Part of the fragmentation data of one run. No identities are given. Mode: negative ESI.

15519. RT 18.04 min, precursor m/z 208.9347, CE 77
74.012(89);62.432(88);50.208(100)

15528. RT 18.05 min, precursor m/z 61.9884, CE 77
61.988(100);45.994(7)

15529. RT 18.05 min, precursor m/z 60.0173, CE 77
60.017(100);59.985(1)

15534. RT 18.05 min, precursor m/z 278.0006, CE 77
270.023(96);241.046(85);143.891(97);61.989(100);60.903(100);51.972(79)

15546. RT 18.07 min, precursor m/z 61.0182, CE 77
61.018(100);60.993(1)

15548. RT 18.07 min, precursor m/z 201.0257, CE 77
201.027(6);157.036(7);61.781(5);59.014(100)

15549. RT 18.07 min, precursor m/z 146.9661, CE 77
61.988(100)

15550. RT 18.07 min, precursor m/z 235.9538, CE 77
170.237(80);136.298(85);92.406(74);77.256(88);66.545(100);59.014(82)

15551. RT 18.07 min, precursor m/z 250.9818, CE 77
139.430(94);112.900(85);84.459(91);67.520(92);63.218(92);60.199(100)

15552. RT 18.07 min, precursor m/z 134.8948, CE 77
134.895(100);99.926(15)

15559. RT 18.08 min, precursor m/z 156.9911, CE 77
130.042(17);81.911(13);78.006(12);59.014(100)

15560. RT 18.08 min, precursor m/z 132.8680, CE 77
132.868(100);115.004(32);97.970(5);72.994(7);71.014(20)

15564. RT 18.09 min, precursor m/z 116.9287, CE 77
116.929(100);99.926(32);90.010(1);73.030(2)

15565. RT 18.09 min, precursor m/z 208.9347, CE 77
53.655(100)

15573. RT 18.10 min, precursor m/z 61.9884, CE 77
61.988(100);45.994(6)

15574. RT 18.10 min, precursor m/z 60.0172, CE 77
60.017(100);59.985(1)

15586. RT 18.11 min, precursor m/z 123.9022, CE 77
123.902(100);82.041(9);41.014(14)

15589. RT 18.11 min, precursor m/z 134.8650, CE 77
134.866(100);99.926(11);45.037(4);40.980(4)

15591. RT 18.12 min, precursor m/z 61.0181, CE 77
61.018(100);60.993(1)

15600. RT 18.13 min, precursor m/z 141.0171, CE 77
59.014(100)

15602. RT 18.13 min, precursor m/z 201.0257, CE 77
201.024(9);157.036(7);82.911(6);80.047(5);78.970(5);59.014(100);56.011(5)

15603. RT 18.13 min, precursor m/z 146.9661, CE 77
61.988(100)

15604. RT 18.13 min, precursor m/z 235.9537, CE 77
135.040(95);104.047(92);96.286(87);52.022(95);51.687(100);50.379(90)

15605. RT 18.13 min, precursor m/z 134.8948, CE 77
134.895(100);99.926(13);49.053(4)

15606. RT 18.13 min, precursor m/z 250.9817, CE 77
159.462(100);146.977(86);114.748(85);111.549(100)

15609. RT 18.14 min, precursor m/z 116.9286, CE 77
116.929(100);99.926(40);90.010(2);73.029(3)

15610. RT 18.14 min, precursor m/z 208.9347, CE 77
141.345(77);107.565(100);55.880(91)

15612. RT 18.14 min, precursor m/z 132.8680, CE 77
132.868(100);115.004(22);71.014(13);65.014(7)

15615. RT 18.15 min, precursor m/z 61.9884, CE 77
61.988(100);45.994(6)

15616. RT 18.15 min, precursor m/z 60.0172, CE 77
60.017(100);59.985(1)

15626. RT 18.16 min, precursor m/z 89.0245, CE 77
89.025(100);43.019(32)

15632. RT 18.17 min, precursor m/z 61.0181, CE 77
61.018(100);60.993(1)

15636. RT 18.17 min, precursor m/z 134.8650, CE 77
134.866(100);115.116(3);99.926(11);72.876(4)

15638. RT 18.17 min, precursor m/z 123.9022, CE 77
123.902(100);94.030(9);82.041(14);41.015(11)

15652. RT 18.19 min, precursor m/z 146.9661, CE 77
61.988(100);45.994(7)

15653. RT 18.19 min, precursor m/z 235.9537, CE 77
97.173(100);69.676(92);66.354(90)

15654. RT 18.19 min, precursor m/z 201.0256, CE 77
83.524(8);77.461(8);75.055(8);59.014(100);55.418(7);53.640(7);46.699(7)

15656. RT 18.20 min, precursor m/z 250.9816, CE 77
234.541(90);206.464(85);136.650(100);115.085(88);50.684(86)

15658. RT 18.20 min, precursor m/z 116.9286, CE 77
116.929(100);99.926(27)

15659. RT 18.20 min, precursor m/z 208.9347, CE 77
175.410(89);150.356(88);147.761(89);109.471(100);81.239(90);46.870(89)

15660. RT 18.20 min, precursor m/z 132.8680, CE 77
132.868(100);115.004(21);71.014(11);65.038(3);65.015(3)

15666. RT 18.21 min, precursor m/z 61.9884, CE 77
61.988(100);45.994(7)

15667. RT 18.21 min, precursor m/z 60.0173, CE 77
60.017(100);59.986(1)

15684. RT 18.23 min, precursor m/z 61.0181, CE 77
61.018(100);60.993(1)

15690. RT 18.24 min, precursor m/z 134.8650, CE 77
134.866(100);105.503(4);99.926(10);90.133(4);57.118(4);54.535(3);45.570(3);45.371(3)

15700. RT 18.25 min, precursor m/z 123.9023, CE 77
123.902(100);94.030(19);82.041(22);82.030(10);81.950(9);42.068(7);41.015(29)

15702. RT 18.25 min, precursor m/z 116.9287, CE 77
116.929(100);99.926(29)

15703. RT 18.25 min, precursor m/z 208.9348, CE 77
100.909(90);90.074(100);74.055(90);55.990(88)

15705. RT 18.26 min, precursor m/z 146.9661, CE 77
61.988(100);45.993(5)

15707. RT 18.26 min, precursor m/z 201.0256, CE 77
147.712(12);112.001(13);59.014(100);47.843(14)

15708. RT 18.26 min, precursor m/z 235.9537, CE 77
109.033(92);69.746(92);69.087(88);65.663(86);60.231(83);52.999(100)

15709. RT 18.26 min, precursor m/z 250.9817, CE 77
184.832(100);63.273(88)

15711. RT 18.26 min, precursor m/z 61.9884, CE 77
61.988(100);45.993(7)

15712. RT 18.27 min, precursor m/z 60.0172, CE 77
60.017(100);59.985(1)

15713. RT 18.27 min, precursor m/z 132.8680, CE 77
132.868(100);115.004(15);87.085(3);71.014(9)

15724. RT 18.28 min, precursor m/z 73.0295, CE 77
73.030(100);67.072(4)

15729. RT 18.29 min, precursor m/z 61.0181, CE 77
61.018(100);60.993(1)

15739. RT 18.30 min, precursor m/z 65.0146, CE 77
65.015(100);64.007(2)

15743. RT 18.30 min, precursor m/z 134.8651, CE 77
134.866(100);99.926(14);88.329(3);75.711(3)

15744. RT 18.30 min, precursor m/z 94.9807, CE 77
94.981(47);76.970(100)

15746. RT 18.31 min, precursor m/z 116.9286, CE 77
116.929(100);99.926(30);90.010(1)

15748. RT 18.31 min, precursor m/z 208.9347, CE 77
200.429(80);85.928(80);66.913(88);52.374(100)

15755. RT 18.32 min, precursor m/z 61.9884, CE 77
61.988(100);45.994(6)

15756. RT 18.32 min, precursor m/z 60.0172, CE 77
60.017(100);59.985(1)

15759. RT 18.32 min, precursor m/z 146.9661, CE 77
61.988(100);45.993(4)

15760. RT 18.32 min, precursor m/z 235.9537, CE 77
192.114(93);101.725(81);87.292(90);85.846(82);77.430(82);54.294(100)

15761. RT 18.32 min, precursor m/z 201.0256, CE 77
128.407(14);117.724(15);110.775(13);59.014(100);57.284(16)

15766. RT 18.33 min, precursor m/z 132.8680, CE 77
132.868(100);115.004(9);93.892(3);71.014(4)

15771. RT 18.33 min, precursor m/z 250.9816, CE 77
106.798(100);87.492(88);52.698(94)

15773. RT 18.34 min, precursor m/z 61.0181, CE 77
61.018(100);60.993(1)

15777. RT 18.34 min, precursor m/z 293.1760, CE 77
293.180(6);274.882(12);261.293(6);236.106(56);221.155(100);220.146(59);192.116(6);96.961(8);71.014(8);53.032(6)

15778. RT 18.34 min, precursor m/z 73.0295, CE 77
73.030(100);41.964(4)

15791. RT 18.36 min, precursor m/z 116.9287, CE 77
116.929(100);99.926(29)

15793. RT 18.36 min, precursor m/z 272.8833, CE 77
272.883(9);254.872(4);116.929(100);99.926(36)

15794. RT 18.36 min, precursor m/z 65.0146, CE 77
65.015(100);64.007(4)

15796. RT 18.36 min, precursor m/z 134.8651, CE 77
134.866(100);107.399(3);99.926(13);96.804(3);88.716(3);83.586(3);80.431(3);65.747(3);49.244(3)

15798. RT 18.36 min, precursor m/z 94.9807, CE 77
94.981(36);76.970(100)

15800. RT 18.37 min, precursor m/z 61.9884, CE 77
61.988(100);45.994(7)

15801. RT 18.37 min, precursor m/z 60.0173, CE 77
60.017(100);59.985(1)

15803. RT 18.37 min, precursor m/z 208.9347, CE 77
161.013(92);102.191(82);95.275(100);92.974(97);90.977(81)

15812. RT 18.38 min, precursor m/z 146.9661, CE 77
61.988(100)

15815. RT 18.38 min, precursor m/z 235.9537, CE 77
225.338(91);123.736(92);105.288(91);95.047(81);79.114(78);73.450(84);61.989(92);57.423(100);57.115(82);56.887(80)

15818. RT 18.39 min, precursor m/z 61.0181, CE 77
61.018(100)

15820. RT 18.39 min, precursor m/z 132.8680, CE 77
132.868(100);115.004(7);72.993(3);65.015(5);64.051(3);45.067(3)

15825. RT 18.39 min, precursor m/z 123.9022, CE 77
123.902(100);82.041(10);82.030(7);61.951(8);41.015(18)

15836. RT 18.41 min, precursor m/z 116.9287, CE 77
116.929(100);99.926(26)

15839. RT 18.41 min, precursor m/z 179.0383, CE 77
100.480(81);92.593(82);74.959(92);62.707(100);40.755(81)

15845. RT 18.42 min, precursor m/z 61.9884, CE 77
61.988(100);45.994(7)

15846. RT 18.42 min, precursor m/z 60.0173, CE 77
60.017(100);59.985(1)

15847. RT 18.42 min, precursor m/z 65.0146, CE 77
65.015(100);56.838(2)

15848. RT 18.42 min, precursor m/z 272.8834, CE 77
272.884(7);116.929(100);99.926(39)

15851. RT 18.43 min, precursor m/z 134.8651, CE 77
134.866(100);99.926(13);63.960(3);63.081(3)

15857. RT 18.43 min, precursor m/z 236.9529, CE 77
116.929(100);100.934(6);99.926(38);76.970(5)

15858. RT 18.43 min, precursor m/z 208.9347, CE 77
158.973(96);151.320(99);134.324(85);133.315(95);95.328(86);81.728(87);77.985(82);77.326(100);52.103(86);49.202(84)

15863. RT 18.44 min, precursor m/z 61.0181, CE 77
61.018(100);60.993(1)

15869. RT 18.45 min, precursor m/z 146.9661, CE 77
105.148(5);86.051(5);65.771(5);63.707(5);62.828(5);61.988(100);47.791(5);45.993(6)

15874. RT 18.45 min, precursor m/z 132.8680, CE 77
132.868(100);115.004(7);106.041(6);71.014(3);65.015(5)

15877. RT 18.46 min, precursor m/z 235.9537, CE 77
226.561(100);192.116(99);125.548(85)

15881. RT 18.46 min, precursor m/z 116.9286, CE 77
116.929(100);99.926(32)

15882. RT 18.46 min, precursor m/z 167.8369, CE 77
167.837(9);132.868(100)

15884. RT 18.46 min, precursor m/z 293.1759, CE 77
274.881(10);236.105(55);221.155(100);220.147(50);193.158(5);192.115(5);96.961(5);71.014(5)

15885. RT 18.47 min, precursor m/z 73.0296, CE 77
73.030(100);44.878(4)

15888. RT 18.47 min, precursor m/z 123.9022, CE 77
123.902(100);41.999(9);41.015(21)

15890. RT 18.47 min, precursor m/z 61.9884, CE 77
61.988(100);45.994(7)

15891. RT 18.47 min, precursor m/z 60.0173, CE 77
60.017(100);59.985(2);59.014(1)

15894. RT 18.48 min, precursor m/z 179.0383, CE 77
137.424(100);85.606(98);41.999(95)

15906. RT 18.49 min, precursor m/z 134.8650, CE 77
134.866(100);99.926(10);46.270(3)

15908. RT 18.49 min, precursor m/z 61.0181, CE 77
61.018(100);60.993(1)

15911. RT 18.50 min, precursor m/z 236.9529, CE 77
162.917(5);116.929(100);100.934(5);99.926(30)

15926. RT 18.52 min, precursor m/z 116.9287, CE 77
116.929(100);99.926(28)

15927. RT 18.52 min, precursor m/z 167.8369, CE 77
167.837(13);132.868(100)

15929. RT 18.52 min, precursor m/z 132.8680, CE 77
132.868(100);115.004(6);71.014(4);65.014(5);44.036(3)

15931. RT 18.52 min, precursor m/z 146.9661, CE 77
61.988(100)

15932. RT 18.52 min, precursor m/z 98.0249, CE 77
98.025(100);93.943(24);85.652(26);53.490(26);41.999(44)

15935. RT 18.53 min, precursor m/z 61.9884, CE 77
61.988(100);45.994(6)

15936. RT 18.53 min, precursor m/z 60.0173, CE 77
60.017(100);59.985(1)

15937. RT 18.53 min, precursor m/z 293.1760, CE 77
293.179(7);274.879(4);236.106(75);221.155(100);220.147(51);193.160(5);192.116(6);71.014(7)

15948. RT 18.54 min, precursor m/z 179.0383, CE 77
95.808(79);95.799(79);76.808(83);55.046(100);42.564(86)

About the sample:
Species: Escherichia coli
Instrument: Thermo Orbitrap Exploris 240
Strain: clinical isolate
Material: bacterial cell pellet
Time: 4 h
Treatment: untreated growth control
Title: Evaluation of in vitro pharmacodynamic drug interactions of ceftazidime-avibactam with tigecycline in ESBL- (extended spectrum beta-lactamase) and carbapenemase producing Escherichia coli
